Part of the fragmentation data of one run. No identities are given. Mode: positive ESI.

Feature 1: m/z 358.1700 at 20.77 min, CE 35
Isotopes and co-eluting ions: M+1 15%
{"ms2": [[295.8767,100],[294.7792,68],[259.8049,32],[178.0135,11],[209.8426,10],[196.1295,9],[208.7796,9],[312.9673,6],[151.0048,5],[256.8564,5]]}

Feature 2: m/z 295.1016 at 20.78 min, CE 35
{"ms2": [[228.1797,100],[205.1412,69],[258.9783,51],[114.9891,48],[277.1888,44],[214.0930,44],[249.0499,26],[250.2585,21],[145.0517,21],[240.9288,21]]}

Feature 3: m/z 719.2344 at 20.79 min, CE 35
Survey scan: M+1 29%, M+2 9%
{"ms2": [[390.9948,100],[527.5295,78],[456.5596,75],[583.8045,60],[499.3889,51],[528.6186,29]]}

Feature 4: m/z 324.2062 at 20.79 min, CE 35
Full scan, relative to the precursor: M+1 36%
{"ms2": [[268.1227,100],[212.0338,3],[220.1125,3]]}

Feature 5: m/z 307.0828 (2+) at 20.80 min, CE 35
{"ms2": [[355.1217,100],[298.6217,94],[129.9631,87],[484.1682,74],[275.6220,45],[269.5897,32],[242.6014,22],[538.2093,17],[409.2064,13],[485.1458,12]]}

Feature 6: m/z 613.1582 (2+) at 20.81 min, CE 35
{"ms2": [[484.1801,100],[355.1562,78],[595.2366,24],[466.2345,5],[409.1784,4],[538.2291,2],[211.1412,1]]}

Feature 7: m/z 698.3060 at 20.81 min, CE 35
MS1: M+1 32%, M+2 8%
{"ms2": [[650.2128,100],[681.4166,72],[653.1934,63],[550.5607,47],[680.6425,37],[592.9117,32],[567.1183,15]]}

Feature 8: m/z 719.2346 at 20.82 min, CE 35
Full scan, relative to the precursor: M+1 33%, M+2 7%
{"ms2": [[702.3452,100],[646.8309,83],[429.4111,29],[408.3276,28],[666.4054,25]]}

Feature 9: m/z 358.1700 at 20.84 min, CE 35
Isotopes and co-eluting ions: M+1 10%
{"ms2": [[294.9581,100],[340.6738,58],[258.8439,35],[294.3167,29],[208.8740,12],[114.9083,8],[257.8325,6],[339.6648,4],[150.0817,4],[178.0589,4]]}

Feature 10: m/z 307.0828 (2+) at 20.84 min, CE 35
{"ms2": [[355.1593,100],[130.0511,93],[298.5922,90],[484.1657,74],[275.6464,58],[269.6895,41],[242.5343,25],[538.1555,21],[299.1986,12],[409.1737,12]]}

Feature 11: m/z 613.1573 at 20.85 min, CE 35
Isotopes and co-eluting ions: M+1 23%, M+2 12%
{"ms2": [[484.2535,100],[355.1017,81],[595.2218,20],[466.1350,6],[538.1873,4],[409.1741,4]]}

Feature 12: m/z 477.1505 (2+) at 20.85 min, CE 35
{"ms2": [[307.1151,100],[613.2432,7],[307.7314,1],[484.2484,1],[294.7706,1],[345.1230,1],[379.2687,1]]}

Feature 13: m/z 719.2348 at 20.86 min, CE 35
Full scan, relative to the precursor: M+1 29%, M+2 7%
{"ms2": [[240.1475,100],[645.5320,79],[512.2893,63],[517.2847,57],[702.0823,42],[358.7704,38],[601.1551,28]]}

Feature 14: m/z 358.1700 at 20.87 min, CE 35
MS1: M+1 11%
{"ms2": [[294.8897,100],[340.6644,55],[258.7832,33],[294.1437,17],[208.8861,14],[258.0626,8],[115.0236,7],[178.0224,5],[196.0590,5],[178.9018,3]]}

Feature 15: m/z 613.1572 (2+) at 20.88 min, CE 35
{"ms2": [[484.1323,100],[355.1647,83],[595.2388,24],[466.1494,6],[409.1301,4],[538.2603,3],[231.1075,1]]}

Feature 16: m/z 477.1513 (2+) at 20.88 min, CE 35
{"ms2": [[307.1124,100],[613.3002,9],[355.1849,2],[298.5761,1],[258.7414,1],[434.0818,1],[345.1345,1]]}

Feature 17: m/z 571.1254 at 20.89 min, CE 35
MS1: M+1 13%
{"ms2": [[553.0911,100],[379.1091,24],[395.1583,21],[363.0065,10],[527.3712,9],[535.2885,8],[439.3603,7],[524.5101,7],[509.1993,7],[376.8672,5]]}

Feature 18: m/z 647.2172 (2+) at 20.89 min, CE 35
{"ms2": [[439.1467,100],[307.1788,33],[477.0491,22],[629.3099,21],[420.9329,16],[455.1684,16],[467.1154,12],[627.3558,11],[924.1849,11],[509.5743,10]]}

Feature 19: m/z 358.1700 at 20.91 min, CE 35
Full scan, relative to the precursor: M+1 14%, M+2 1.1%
{"ms2": [[294.9236,100],[340.7607,40],[258.8744,27],[208.8620,10],[340.0983,8],[258.1168,6],[115.0019,4],[178.0398,4],[196.0589,4],[149.9766,3]]}

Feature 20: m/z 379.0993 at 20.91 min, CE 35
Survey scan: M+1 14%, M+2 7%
{"ms2": [[361.0367,100],[247.1382,97],[360.1015,32],[274.2446,29],[276.2180,28],[333.0375,26],[181.9577,25],[289.0580,24],[248.9212,23],[245.1151,22]]}

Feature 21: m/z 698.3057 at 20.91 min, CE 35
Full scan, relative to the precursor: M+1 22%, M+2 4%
{"ms2": [[665.7495,100],[679.6730,89],[600.2747,56],[651.3187,34],[652.2482,29],[680.3702,23],[484.4550,18],[495.0447,14],[393.0278,6]]}

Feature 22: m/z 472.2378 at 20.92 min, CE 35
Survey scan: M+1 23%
{"ms2": [[368.0202,100],[425.0661,82],[263.9688,74],[426.1178,51],[323.0216,24],[294.9727,14],[453.1593,11],[395.0551,10],[336.1717,9],[302.0740,8]]}

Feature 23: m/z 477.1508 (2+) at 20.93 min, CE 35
{"ms2": [[307.0826,100],[613.2939,10],[373.0530,2],[355.3074,2],[459.2547,1]]}

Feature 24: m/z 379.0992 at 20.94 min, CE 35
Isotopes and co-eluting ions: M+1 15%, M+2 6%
{"ms2": [[231.0282,100],[333.3356,83],[361.0935,73],[247.0041,68],[277.1332,31],[323.0686,29],[349.0052,29],[257.1141,28],[290.7397,26],[318.2742,21]]}

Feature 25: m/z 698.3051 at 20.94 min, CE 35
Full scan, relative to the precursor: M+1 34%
{"ms2": [[679.9293,100],[527.8987,51],[593.7087,50],[476.3701,41],[535.9282,27],[475.2767,25],[644.3716,23]]}

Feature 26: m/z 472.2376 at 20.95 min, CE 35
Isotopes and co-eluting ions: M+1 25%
{"ms2": [[264.1755,100],[368.0801,100],[426.2058,83],[425.0675,35],[395.0945,32],[295.1250,21],[258.7348,19],[339.7390,14],[174.0334,13],[368.7240,11]]}

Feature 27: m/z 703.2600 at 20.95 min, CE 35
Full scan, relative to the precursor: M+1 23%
{"ms2": [[522.5912,100],[396.3372,85],[532.6065,83],[534.9541,52],[684.4254,44],[574.3080,34],[685.2446,24],[540.9977,14],[569.1274,12],[537.1921,12]]}

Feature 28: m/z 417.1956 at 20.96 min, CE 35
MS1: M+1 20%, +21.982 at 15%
{"ms2": [[399.1524,100],[170.2001,74],[169.0810,46],[371.6606,43],[335.2227,43],[329.1711,43],[255.1776,40],[313.0811,40],[327.0203,34],[357.2401,33]]}

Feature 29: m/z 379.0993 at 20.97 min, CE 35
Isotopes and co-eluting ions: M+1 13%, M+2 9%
{"ms2": [[216.8450,100],[361.0819,85],[313.9845,72],[333.0358,67],[275.0931,64],[272.8985,49],[335.1572,40],[360.1890,37],[369.2194,35],[274.2102,34]]}

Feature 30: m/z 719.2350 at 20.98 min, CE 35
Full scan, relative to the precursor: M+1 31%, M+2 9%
{"ms2": [[651.4384,100],[659.1746,85],[553.2466,49],[497.0584,48],[452.8361,45],[585.1501,43],[557.1367,38],[432.9502,34],[290.2132,28],[378.2412,26]]}

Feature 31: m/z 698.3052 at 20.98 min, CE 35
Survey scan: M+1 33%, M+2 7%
{"ms2": [[568.9609,100],[679.7165,80],[526.6517,64],[490.0295,58],[309.8005,57],[528.3286,49],[449.7980,29],[552.3438,21]]}

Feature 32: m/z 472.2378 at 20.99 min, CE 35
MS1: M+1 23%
{"ms2": [[368.0273,100],[426.2823,66],[264.1568,64],[395.1281,32],[295.0654,21],[425.4174,20],[174.0007,16],[454.2667,11],[324.0618,10],[339.9017,10]]}

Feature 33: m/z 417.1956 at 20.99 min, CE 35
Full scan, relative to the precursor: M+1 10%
{"ms2": [[399.3214,100],[371.0490,94],[400.3151,80],[256.1493,41],[398.2928,37],[235.1869,36],[320.3331,34],[318.2452,29],[284.1974,28],[173.0079,28]]}

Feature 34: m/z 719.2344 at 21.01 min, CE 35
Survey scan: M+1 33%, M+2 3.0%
{"ms2": [[644.2846,100],[444.7765,98],[548.2057,78],[526.8965,50],[570.9672,49],[599.1478,41],[463.2950,38],[701.0086,35],[578.1046,26],[700.3188,24]]}

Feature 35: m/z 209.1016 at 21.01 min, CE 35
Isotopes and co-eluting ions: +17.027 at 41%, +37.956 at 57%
{"ms2": [[162.9185,100],[191.1104,29],[181.0837,11],[167.0456,9],[193.1057,8],[144.9448,8],[168.0534,6],[149.1150,4],[176.9621,3],[143.0552,3]]}

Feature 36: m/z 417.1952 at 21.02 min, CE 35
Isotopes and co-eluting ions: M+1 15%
{"ms2": [[394.6520,100],[398.4554,96],[169.0796,82],[284.2224,80],[152.0466,66],[399.0769,60],[245.2958,60],[381.9622,56],[372.7804,53],[370.3912,44]]}

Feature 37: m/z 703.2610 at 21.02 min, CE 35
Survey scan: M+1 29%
{"ms2": [[363.1542,100],[532.6635,68],[361.9517,67],[395.0339,39],[611.0383,34],[522.2856,26],[685.3539,22],[608.3748,22],[537.0921,21],[404.1603,21]]}

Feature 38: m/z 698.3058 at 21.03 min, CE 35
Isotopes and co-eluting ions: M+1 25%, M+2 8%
{"ms2": [[633.3075,100],[537.6354,97],[447.2491,46],[307.0482,44],[427.0610,21],[680.5569,19],[509.2813,15]]}

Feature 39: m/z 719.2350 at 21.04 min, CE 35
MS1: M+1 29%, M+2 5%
{"ms2": [[549.0364,100],[379.1921,61],[573.6563,59],[605.8509,42],[299.0807,39],[701.4035,38],[587.3259,37],[335.2798,36],[506.3214,31],[629.0656,27]]}

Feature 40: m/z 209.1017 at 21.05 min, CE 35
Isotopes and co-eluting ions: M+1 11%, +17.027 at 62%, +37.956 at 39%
{"ms2": [[162.8770,100],[191.0554,35],[180.9861,11],[167.9810,9],[145.0063,6],[153.0262,6],[192.9818,5],[177.0054,3],[130.9709,3],[121.0135,3]]}

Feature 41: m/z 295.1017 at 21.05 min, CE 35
{"ms2": [[228.1772,100],[277.1105,52],[114.9708,43],[205.2069,40],[258.8978,34],[214.0916,25],[145.0607,23],[241.0361,22],[190.1852,21],[248.9998,16]]}

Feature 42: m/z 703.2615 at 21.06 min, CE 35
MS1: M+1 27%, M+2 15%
{"ms2": [[533.2214,100],[685.2628,68],[532.4721,67],[635.7143,63],[531.3325,56],[363.2615,51],[502.3354,37],[674.5461,36],[317.1661,35],[403.0234,35]]}

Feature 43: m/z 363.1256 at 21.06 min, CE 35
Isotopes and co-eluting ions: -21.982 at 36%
{"ms2": [[231.0227,100],[345.1697,85],[317.0118,53],[272.9228,45],[275.0698,40],[333.2073,40],[258.2649,39],[344.3870,31],[259.1867,24],[325.2119,18]]}

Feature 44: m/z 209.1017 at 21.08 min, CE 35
{"ms2": [[162.8586,100],[191.0575,34],[167.9875,13],[181.0294,12],[144.9062,10],[177.0346,10],[149.0597,6],[192.9771,5],[167.0009,5],[153.0488,5]]}

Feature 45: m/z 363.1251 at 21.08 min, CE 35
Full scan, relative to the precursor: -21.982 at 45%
{"ms2": [[231.1350,100],[317.1487,52],[258.3048,47],[275.1172,42],[344.3076,35],[273.1587,34],[345.1620,34],[333.3193,22],[318.2615,19],[286.0604,16]]}

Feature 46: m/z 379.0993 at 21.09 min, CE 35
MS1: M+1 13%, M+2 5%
{"ms2": [[259.1066,100],[361.1103,74],[336.1225,68],[362.2096,66],[334.0637,59],[247.1367,50],[289.1636,38],[323.1305,29],[333.1146,24],[277.0356,21]]}

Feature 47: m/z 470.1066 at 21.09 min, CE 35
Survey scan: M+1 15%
{"ms2": [[424.0363,100],[378.1490,16],[275.9798,10],[335.8452,5],[360.0778,3],[322.0763,3],[251.0075,3],[219.1318,3],[452.2791,2],[387.9353,2]]}

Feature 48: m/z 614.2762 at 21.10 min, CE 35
{"ms2": [[485.1622,100],[356.2023,78],[355.1408,72],[596.2453,43],[484.2593,31],[467.2823,11],[410.2319,6],[539.1768,6],[466.4971,6],[408.9977,4]]}

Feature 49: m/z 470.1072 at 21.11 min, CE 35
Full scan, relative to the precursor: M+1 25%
{"ms2": [[424.0609,100],[378.0862,18],[276.0339,9],[360.0979,5],[321.9983,3],[335.9273,3],[251.1486,2],[219.1754,2],[387.9693,2],[334.0978,1]]}

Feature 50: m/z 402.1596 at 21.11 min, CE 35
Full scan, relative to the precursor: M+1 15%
{"ms2": [[338.9189,100],[321.0012,49],[338.2612,14],[320.2834,10],[384.4517,8],[302.8779,4],[162.8934,4],[356.1193,3],[209.0762,2],[385.2080,2]]}

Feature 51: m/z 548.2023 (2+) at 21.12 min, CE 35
{"ms2": [[297.5398,100],[340.1949,53],[529.4196,49],[366.1284,36],[367.0331,33],[405.6044,31],[436.6671,20],[225.4787,18],[444.2070,17],[416.1511,15]]}

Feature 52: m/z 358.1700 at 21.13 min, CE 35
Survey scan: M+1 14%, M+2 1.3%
{"ms2": [[294.9044,100],[340.3620,96],[295.9012,86],[196.1326,71],[341.0164,54],[178.0460,51],[341.8856,49],[258.8131,32],[259.8425,20],[163.9589,19]]}

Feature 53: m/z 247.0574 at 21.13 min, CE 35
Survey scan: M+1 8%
{"ms2": [[229.0886,100],[232.0522,24],[200.9969,19],[228.1744,13],[187.0204,9],[202.9374,7],[156.0620,6],[182.9638,5],[83.9327,5],[199.0034,4]]}

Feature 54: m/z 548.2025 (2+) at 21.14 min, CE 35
{"ms2": [[443.4754,100],[530.1502,81],[378.4693,57],[370.3353,51],[432.8222,47],[337.2352,44],[414.2365,43],[217.8771,39],[297.7267,33],[245.0876,32]]}

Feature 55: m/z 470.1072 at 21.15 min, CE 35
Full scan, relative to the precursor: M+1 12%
{"ms2": [[424.0363,100],[378.0435,18],[276.0038,9],[335.9002,4],[360.1281,3],[322.0466,3],[387.9945,2],[251.1024,2],[219.1356,1],[451.1917,1]]}

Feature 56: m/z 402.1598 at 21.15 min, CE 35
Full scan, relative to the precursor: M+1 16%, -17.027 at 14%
{"ms2": [[338.8352,100],[320.8170,53],[162.9149,4],[384.7359,3],[208.9321,3],[302.9456,3],[384.0244,2],[356.0296,2],[144.9476,1]]}

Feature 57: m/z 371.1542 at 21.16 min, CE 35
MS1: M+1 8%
{"ms2": [[324.7921,100],[353.2206,62],[209.0754,30],[352.2856,29],[355.0248,19],[267.1113,16],[327.2234,16],[359.9565,12],[266.2183,12],[133.1308,11]]}

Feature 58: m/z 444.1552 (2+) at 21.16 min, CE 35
{"ms2": [[340.0116,100],[471.1247,5],[236.0794,4],[317.0107,3],[338.9297,3],[398.1585,2],[340.6793,2],[424.9133,2],[397.1237,1],[162.7854,1]]}

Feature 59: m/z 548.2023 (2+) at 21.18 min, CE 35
{"ms2": [[422.0093,100],[343.3102,73],[436.4990,55],[415.3320,48],[393.9336,47],[345.2958,47],[477.0072,46],[339.2104,42],[450.0262,40],[537.7629,40]]}

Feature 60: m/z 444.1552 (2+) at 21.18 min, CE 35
{"ms2": [[339.9958,100],[471.1994,5],[236.0513,4],[340.7020,3],[316.9940,3],[425.0969,2],[398.0944,2],[397.0816,1],[208.7595,1]]}

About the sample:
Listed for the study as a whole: Petroselinum crispum, blank sample
Acquired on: LTQ-FT (Thermo Fisher Scientific)
Run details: organism: Petroselinum crispum; cultivar: Paramount; treatment: cultivation shelf grown; tissue: shoot
Dataset: LC-MS analysis of parsley
Repository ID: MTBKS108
